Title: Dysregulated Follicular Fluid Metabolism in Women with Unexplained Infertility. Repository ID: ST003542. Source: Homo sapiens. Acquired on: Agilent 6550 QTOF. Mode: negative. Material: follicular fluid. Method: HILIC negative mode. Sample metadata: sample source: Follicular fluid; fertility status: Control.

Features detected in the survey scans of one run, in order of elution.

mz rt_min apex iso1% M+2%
309.1718 15.48 4.2e2 - -
318.8897 15.48 4.0e2 - -
300.0064 15.50 5.8e2 - -
157.9395 15.50 4.9e2 - -
153.0201 15.50 3.4e2 - -
162.9995 15.53 7.5e2 - -
255.2280 15.53 5.6e2 - -
343.0015 15.53 4.3e2 - -
298.1554 15.53 3.3e2 - -
163.8390 15.57 8.0e2 - -
170.9870 15.57 7.9e2 - -
341.9938 15.57 7.2e2 - -
204.9884 15.57 4.1e2 - -
224.9973 15.57 4.0e2 - -
248.9748 15.61 1.1e3 - -
174.8251 15.61 9.5e2 - -
163.0048 15.61 8.3e2 - -
210.9732 15.61 6.4e2 - -
152.9965 15.61 6.0e2 - -
226.9848 15.61 2.9e2 - -
276.8791 15.62 4.2e2 - -
335.0019 15.62 3.8e2 - -
154.9938 15.62 3.3e2 - -
125.0228 15.66 1.1e3 - -
255.2318 15.66 1.0e3 - -
146.9865 15.66 8.7e2 - -
202.9960 15.66 6.5e2 - -
170.9556 15.66 4.9e2 - -
335.8996 15.66 4.7e2 - -
512.2943 15.66 4.7e2 - -
190.0117 15.66 4.2e2 - -
209.0300 15.66 4.2e2 - -
330.9914 15.66 4.2e2 - -
180.9886 15.66 3.9e2 - -
195.9061 15.66 3.5e2 - -
109.0283 15.66 3.0e2 - -
252.9932 15.70 7.2e2 - -
250.9934 15.70 6.8e2 - -
139.0034 15.70 4.5e2 - -
164.9977 15.70 4.0e2 - -
326.0256 15.70 3.6e2 - -
318.0545 15.70 3.4e2 - -
200.9973 15.74 7.1e2 - -
158.9410 15.74 4.5e2 - -
206.9933 15.74 3.4e2 - -
272.9354 15.78 5.7e2 - -
173.0440 15.78 5.5e2 - -
369.0051 15.78 5.1e2 - -
230.9894 15.78 5.0e2 - -
314.9829 15.78 4.0e2 - -
112.9858 15.78 3.5e2 - -
168.9921 15.83 7.5e2 - -
353.0487 15.83 7.2e2 - -
308.0993 15.83 4.9e2 - -
133.0096 15.87 1.1e3 - -
192.9860 15.87 4.2e2 - -
137.8908 15.92 7.6e2 - -
115.0017 15.92 5.5e2 - -
338.8922 15.97 1.1e3 - -
297.0248 15.97 9.3e2 - -
401.0017 15.97 8.0e2 - -
296.0825 15.97 6.9e2 - -
145.0606 15.97 6.1e2 - -
238.9124 15.97 6.1e2 - -
196.8980 15.97 5.4e2 - -
150.0296 15.97 5.0e2 - -
144.8696 15.97 3.9e2 - -
190.9969 16.01 9.6e2 - -
200.9494 16.01 8.6e2 - -
346.8798 16.01 8.4e2 - -
220.9834 16.01 7.3e2 - -
159.0284 16.01 6.8e2 - -
147.0073 16.01 6.3e2 - -
296.8797 16.01 6.2e2 - -
128.9975 16.01 5.7e2 - -
270.9407 16.01 5.3e2 - -
103.0025 16.01 5.0e2 - -
190.9647 16.01 4.5e2 - -
138.9837 16.01 4.2e2 - -
289.0641 16.01 4.1e2 - -
368.8818 16.01 4.1e2 - -
261.0573 16.05 1.1e3 - -
364.8886 16.05 1.1e3 - -
372.8612 16.05 9.8e2 - -
287.0711 16.05 8.5e2 - -
353.0436 16.05 8.3e2 - -
330.9130 16.05 8.2e2 - -
140.9757 16.05 8.0e2 - -
180.9881 16.05 7.9e2 - -
337.8974 16.05 7.2e2 - -
146.0251 16.05 7.0e2 - -
276.8810 16.05 6.5e2 - -
241.0098 16.05 5.5e2 - -
278.9284 16.05 5.4e2 - -
141.0196 16.05 5.3e2 - -
376.9972 16.05 5.2e2 - -
216.0588 16.05 4.7e2 - -
239.0921 16.10 1.1e3 - -
129.0182 16.10 1.1e3 - -
132.9460 16.10 9.6e2 - -
